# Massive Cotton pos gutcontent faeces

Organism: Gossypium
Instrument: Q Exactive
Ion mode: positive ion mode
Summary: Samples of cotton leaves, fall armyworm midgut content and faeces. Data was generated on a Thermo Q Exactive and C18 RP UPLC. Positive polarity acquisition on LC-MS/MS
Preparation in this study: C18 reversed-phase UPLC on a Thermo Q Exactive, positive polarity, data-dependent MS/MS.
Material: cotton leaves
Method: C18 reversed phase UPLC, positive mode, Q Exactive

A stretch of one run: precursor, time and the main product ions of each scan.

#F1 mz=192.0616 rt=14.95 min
68.983 3
72.045 8
78.985 4
82.014 5
86.993 4
96.996 16
100.025 7
110.009 32
118.984 3
120.011 3
123.964 8
128.019 100
146.030 9
146.980 3
150.022 8
151.035 22
168.998 8
169.035 7

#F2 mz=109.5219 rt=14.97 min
65.993 1
68.994 1
69.045 2
72.938 2
77.002 3
77.999 100
86.007 2
87.005 83
89.009 2
98.014 1

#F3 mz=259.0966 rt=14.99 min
92.026 4
166.946 9
177.140 9
186.145 13
194.941 56
195.150 31
204.156 69
207.159 5
212.951 22
217.957 52
218.166 20
225.887 4
227.172 9
231.065 5
235.895 6
235.967 9
244.073 16
259.096 100

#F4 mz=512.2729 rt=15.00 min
61.906 6
98.002 7
98.006 6
166.946 12
194.941 100
212.951 28
217.957 74
219.984 9
235.967 11
247.979 7
258.982 12

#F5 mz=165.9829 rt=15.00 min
52.950 2
84.012 8
101.941 3
102.022 22
115.964 8
116.984 2
120.033 7
122.023 4
124.956 7
142.967 100
148.059 3
165.983 16

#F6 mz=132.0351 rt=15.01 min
51.907 2
55.068 2
70.992 3
79.000 19
79.997 12
88.005 100
89.003 66
91.009 2
97.010 15
98.008 8
100.014 6
111.021 13
112.018 7
115.965 14
116.972 4
117.960 8
118.967 3

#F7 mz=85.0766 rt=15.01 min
58.066 6
68.050 13
85.077 100

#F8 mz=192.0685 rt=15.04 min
68.983 4
72.045 8
78.985 6
82.014 8
86.993 5
96.996 24
100.025 7
110.009 33
118.984 4
123.965 9
128.019 100
146.030 10
146.980 5
150.022 8
151.035 21
168.998 4
169.035 6
192.069 91

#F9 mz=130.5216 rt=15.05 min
67.936 15
72.081 24
76.002 19
77.999 23
82.053 12
85.007 100
87.005 31
90.005 13
97.017 11
99.010 14
108.023 88
113.964 11
122.935 9
126.972 59
128.951 17

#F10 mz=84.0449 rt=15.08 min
56.050 18
57.054 5
84.045 100

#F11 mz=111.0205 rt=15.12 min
59.024 2
77.999 4
79.000 24
88.005 100
97.010 8

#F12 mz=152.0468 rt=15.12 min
69.994 4
79.000 21
88.005 100
91.009 4
97.010 12
100.011 1
100.014 7
111.021 69
115.964 13
116.972 3
133.975 9
138.980 10
139.988 1

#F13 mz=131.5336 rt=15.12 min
79.000 43
88.005 100
88.931 2
96.871 3
97.010 8
111.021 6
115.964 16
116.972 6

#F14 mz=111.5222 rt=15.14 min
70.066 5
79.000 30
79.997 18
88.005 100
89.003 68
89.040 3
91.006 7
97.010 15
98.008 7

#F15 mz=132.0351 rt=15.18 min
79.000 22
79.997 12
88.005 100
89.002 70
91.009 3
97.010 13
98.008 8
100.011 3
100.014 9
111.021 8
112.018 4
115.964 17
116.972 5
117.960 7

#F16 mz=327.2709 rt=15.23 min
62.978 3
77.006 61
83.086 5
95.016 90
95.086 4
97.054 3
97.102 4
117.037 3
118.032 19
131.052 4
169.104 3
234.900 3
249.257 3
262.894 4
295.091 5
298.679 3
309.261 6
327.271 100

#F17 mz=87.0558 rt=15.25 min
53.039 3
59.061 9
70.066 100
87.056 22

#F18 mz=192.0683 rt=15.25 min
68.983 3
71.061 4
72.045 16
78.985 8
82.014 4
86.993 4
96.996 26
100.025 9
110.009 23
123.965 13
128.019 100
146.030 8
146.980 4
150.022 8
151.035 14
168.998 8
169.035 4
192.069 97

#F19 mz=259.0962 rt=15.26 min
57.071 4
92.026 4
166.946 9
186.145 8
194.941 50
195.150 25
204.156 59
207.159 4
212.951 19
216.164 7
217.957 47
218.167 17
227.171 13
235.896 7
235.967 5
241.086 4
244.073 12
259.096 100

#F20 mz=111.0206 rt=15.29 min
70.066 6
79.000 50
87.004 6
88.005 100
97.010 7
103.064 4
105.023 4

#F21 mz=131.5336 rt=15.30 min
55.894 3
79.000 34
88.005 100
91.009 3
97.010 8
108.948 3
111.020 5
115.964 17
116.973 5

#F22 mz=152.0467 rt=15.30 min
69.994 4
79.000 22
88.005 100
91.009 4
97.010 14
100.011 1
100.014 8
111.021 72
115.964 12
116.972 2
133.975 9
138.980 9
139.988 2

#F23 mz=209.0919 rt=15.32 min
72.045 68
73.048 24
93.054 7
96.996 7
120.048 22
121.047 19
128.020 12
138.058 16
141.949 7
146.030 39
147.062 9
165.078 11
174.073 36
174.077 38
192.086 25
193.071 100
207.057 8

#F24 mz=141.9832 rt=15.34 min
52.908 3
59.931 12
60.045 3
70.945 3
81.876 4
90.101 3
100.088 5
100.957 12
112.088 4
118.968 100
128.963 4
141.983 17

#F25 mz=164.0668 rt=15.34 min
50.900 2
82.014 48
83.869 2
97.044 3
100.025 100
108.089 3
112.018 3
113.964 8
118.035 22
123.040 22
141.051 9
142.842 2
146.063 11

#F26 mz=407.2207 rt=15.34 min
58.997 5
107.865 6
184.074 6
216.916 8
216.929 13
216.943 5
258.791 5
269.008 5
299.163 6
305.118 6
322.121 6
323.128 100
324.135 11
337.144 15
338.151 20
339.158 11
392.197 17
407.221 66

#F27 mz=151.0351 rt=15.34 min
68.983 5
68.994 7
77.999 76
82.014 13
87.005 100
100.025 21
105.004 5
109.065 4
110.009 15
110.020 49
110.072 12
111.079 21
113.964 33
124.087 5
128.019 66
131.974 13
146.030 9
151.035 12

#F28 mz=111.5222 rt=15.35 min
57.935 2
70.066 7
79.000 17
79.997 13
88.005 100
89.002 54
91.006 5
97.010 11
98.008 9
100.011 3

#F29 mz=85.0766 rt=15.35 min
58.066 14
63.933 4
68.050 11
85.077 100

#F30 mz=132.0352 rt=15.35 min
78.999 21
79.997 14
88.005 100
89.002 61
91.009 4
97.010 8
98.008 11
100.014 7
111.020 11
112.018 8
115.964 18
116.972 4
117.960 9

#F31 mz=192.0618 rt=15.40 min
68.983 6
71.061 5
72.045 15
78.985 10
82.014 10
86.993 3
96.996 29
100.025 7
105.004 3
110.009 25
120.011 4
123.965 11
128.019 100
146.030 10
150.022 14
151.035 21
168.998 9
169.035 8

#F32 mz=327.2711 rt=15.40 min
74.023 2
77.006 62
81.070 5
83.086 4
95.016 93
97.102 3
98.985 3
118.032 17
120.837 3
196.113 3
217.964 4
217.976 4
291.249 3
295.090 4
306.853 3
309.260 5
327.271 100

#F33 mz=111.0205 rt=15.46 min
54.906 4
65.011 4
76.892 4
79.000 33
88.005 100
95.051 3
97.010 7
98.962 3

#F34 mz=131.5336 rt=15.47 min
57.923 3
64.025 3
79.000 28
88.005 100
97.010 9
111.021 8
115.964 18

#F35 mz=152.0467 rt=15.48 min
69.994 4
79.000 22
88.005 100
91.009 3
97.010 14
100.014 9
111.021 70
115.964 13
116.972 3
133.975 8
138.980 9
139.988 1

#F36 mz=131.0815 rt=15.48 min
60.988 1
79.000 21
85.007 2
88.005 100
97.010 9
97.015 1
111.021 11
115.965 12
116.972 3

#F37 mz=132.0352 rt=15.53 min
52.074 2
69.092 3
69.994 3
78.999 19
79.997 10
88.005 100
89.003 74
91.009 3
97.010 11
98.008 11
111.021 11
112.018 10
115.964 14
116.972 5
117.960 9

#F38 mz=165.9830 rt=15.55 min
60.982 3
68.050 3
82.886 3
83.930 4
84.012 9
102.022 10
113.018 5
114.016 3
115.964 9
116.890 3
116.972 7
120.081 3
122.023 8
124.957 6
142.967 100
145.039 3
158.006 3
165.983 20

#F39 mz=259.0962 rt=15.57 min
68.054 3
78.071 3
92.026 3
166.946 10
186.145 4
194.941 56
195.150 29
204.155 50
212.951 17
216.165 4
217.956 39
218.166 10
227.171 6
235.896 5
239.056 3
241.086 5
244.073 12
259.096 100

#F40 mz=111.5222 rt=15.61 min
69.070 3
70.066 10
79.000 22
79.997 12
88.005 100
89.003 60
91.006 3
97.010 12
98.008 6
100.011 3

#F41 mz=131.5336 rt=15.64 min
52.899 3
59.081 3
69.994 4
79.000 38
88.005 100
97.010 5
100.014 5
111.020 7
115.964 17
116.972 4

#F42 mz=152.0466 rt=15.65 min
69.994 3
79.000 22
88.005 100
91.009 3
97.010 13
100.011 1
100.014 9
111.021 71
115.964 13
116.972 3
133.975 9
138.980 9
139.988 1

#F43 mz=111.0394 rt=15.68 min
70.066 6
77.999 3
79.000 34
87.005 3
88.005 100
91.006 4
97.010 12

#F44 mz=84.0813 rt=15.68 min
52.019 5
56.050 100
57.054 59
84.081 14

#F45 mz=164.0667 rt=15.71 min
80.050 5
82.014 46
94.075 4
100.025 100
113.964 17
118.035 25
123.041 21
140.972 10
141.051 8
143.099 5
146.063 24
154.806 6

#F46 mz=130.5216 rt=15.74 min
67.936 12
72.081 23
76.002 10
77.999 20
82.053 10
85.007 100
85.946 15
87.005 31
88.881 8
108.023 70
126.972 60
128.951 20

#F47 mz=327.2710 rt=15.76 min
67.055 3
69.071 4
77.006 69
81.070 5
83.086 6
95.016 100
97.101 5
109.032 4
109.102 2
117.037 3
118.032 20
147.084 3
153.174 2
161.100 3
173.100 3
207.230 2
309.261 7
327.271 100

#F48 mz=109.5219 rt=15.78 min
65.993 1
68.994 2
69.045 2
72.938 4
77.002 2
77.999 100
86.007 3
87.005 76
89.009 3
90.948 1
96.010 2

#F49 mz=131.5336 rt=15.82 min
64.069 4
68.918 5
68.920 4
79.000 37
88.005 100
97.010 12
97.056 5
111.020 7
115.964 16
117.937 5
127.917 4

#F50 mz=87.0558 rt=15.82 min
58.066 2
59.061 5
60.045 2
60.059 2
70.066 100
87.056 18

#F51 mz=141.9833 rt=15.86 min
59.931 15
100.087 6
100.957 8
113.964 5
118.968 100
141.983 19

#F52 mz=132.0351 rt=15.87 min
55.074 2
79.000 19
79.997 14
88.005 100
89.003 66
91.009 3
97.010 8
98.008 5
100.014 7
111.021 7
112.018 9
115.964 14
116.972 6
117.960 9
125.142 2

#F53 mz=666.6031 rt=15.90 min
76.024 2
113.985 3
121.014 5
130.117 3
137.009 16
153.003 50
155.019 27
171.014 100
178.036 4
194.030 11
338.905 3
389.290 5
391.306 35
414.321 5
643.587 39

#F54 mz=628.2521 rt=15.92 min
100.138 3
120.129 4
130.050 6
168.937 4
170.026 4
184.038 3
217.118 4
414.200 4
481.188 94
513.215 5
569.239 8
628.253 100

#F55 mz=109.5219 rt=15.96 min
65.993 2
68.050 2
68.994 3
69.045 2
72.938 2
74.998 1
77.002 5
77.999 99
86.007 3
87.005 100
89.009 3
90.948 1
98.014 2

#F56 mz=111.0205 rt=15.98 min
58.008 4
62.996 5
70.066 11
79.000 19
84.059 5
87.004 6
88.005 100
97.010 11

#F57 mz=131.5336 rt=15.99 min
56.922 2
79.000 27
88.005 100
97.010 14
100.014 3
111.021 5
115.964 19
116.972 4

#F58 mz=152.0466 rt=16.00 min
69.994 3
78.999 20
88.005 100
91.009 4
97.010 13
100.011 1
100.014 9
111.021 79
115.964 13
116.972 3
133.975 8
138.980 9
139.988 2

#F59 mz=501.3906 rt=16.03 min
216.121 9
259.096 8
259.167 3
361.105 4
421.219 4
430.142 3
441.135 3
441.169 3
443.151 3
453.135 3
455.185 3
465.169 4
468.157 13
473.194 11
483.141 5
483.180 88
486.166 13
501.391 100

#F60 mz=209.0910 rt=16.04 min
59.045 6
60.977 6
72.045 86
73.048 20
78.985 7
79.985 7
89.968 6
96.996 7
120.048 25
121.047 23
121.051 10
138.058 18
139.057 23
141.885 6
174.072 46
192.087 33
193.071 100

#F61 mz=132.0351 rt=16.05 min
72.894 2
72.906 2
79.000 19
79.997 8
86.097 2
88.005 100
89.003 57
91.009 3
97.010 10
98.008 6
100.014 5
111.021 11
112.018 7
115.964 15
116.972 3
117.960 8
122.014 2

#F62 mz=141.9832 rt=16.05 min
54.962 3
59.931 8
77.965 3
100.087 8
100.957 11
118.968 100
141.983 19

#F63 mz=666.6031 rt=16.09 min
121.014 3
137.008 21
153.003 39
155.019 21
171.014 100
178.035 3
180.846 2
194.030 6
243.060 2
275.984 2
287.874 2
373.293 3
386.934 3
389.289 3
391.305 37
407.300 3
414.319 2
643.587 29

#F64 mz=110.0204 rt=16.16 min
68.050 1
68.994 3
69.024 1
69.045 3
72.938 2
77.999 100
83.061 1
87.005 75
90.009 1

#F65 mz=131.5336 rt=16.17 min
79.000 24
88.005 100
88.122 2
89.007 2
97.010 9
100.011 3
100.014 4
111.020 12
115.964 14
116.972 4

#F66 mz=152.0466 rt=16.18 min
69.994 5
79.000 24
82.053 1
88.005 100
91.009 3
97.010 15
100.011 1
100.014 9
111.021 80
115.964 13
116.972 3
133.975 9
138.980 9
139.988 2

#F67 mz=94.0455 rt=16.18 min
62.024 30
64.901 2
71.030 100
72.032 3
77.024 2
80.035 3
83.038 4
94.046 8

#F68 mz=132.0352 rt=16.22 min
70.992 2
79.000 16
79.997 9
88.005 100
89.003 62
91.009 4
97.010 14
97.101 2
98.008 8
100.011 2
100.014 8
111.021 10
112.018 9
115.964 16
116.972 4
117.960 8
118.968 4

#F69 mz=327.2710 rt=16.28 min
77.006 56
95.016 86
116.972 12
118.032 16
272.052 11
279.059 19
281.057 11
283.055 14
286.048 10
286.067 44
290.063 13
294.064 9
295.073 9
295.091 12
299.069 10
307.080 17
318.088 19
327.271 100

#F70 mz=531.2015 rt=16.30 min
53.025 5
215.930 8
215.943 7
319.883 5
349.337 5
443.150 7
459.375 4
470.135 11
470.174 9
471.145 9
481.164 5
483.143 12
485.196 15
488.145 6
498.166 11
503.205 5
513.190 100
531.202 91

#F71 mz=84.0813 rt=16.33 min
56.050 100
57.047 11
57.054 82
67.030 9
84.081 13

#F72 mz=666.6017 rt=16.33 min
121.014 4
137.009 19
153.003 44
155.019 21
162.040 3
171.014 100
178.035 4
184.073 7
194.030 9
206.775 2
351.694 3
389.290 4
391.306 32
407.300 3
414.322 5
474.918 3
643.587 29
663.277 2

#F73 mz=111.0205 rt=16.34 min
58.985 4
70.066 17
77.999 7
79.000 42
88.005 100
97.010 15

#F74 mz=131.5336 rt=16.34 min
78.999 35
88.005 100
91.918 4
97.010 10
100.014 3
111.020 8
115.964 15
116.972 4
119.929 3
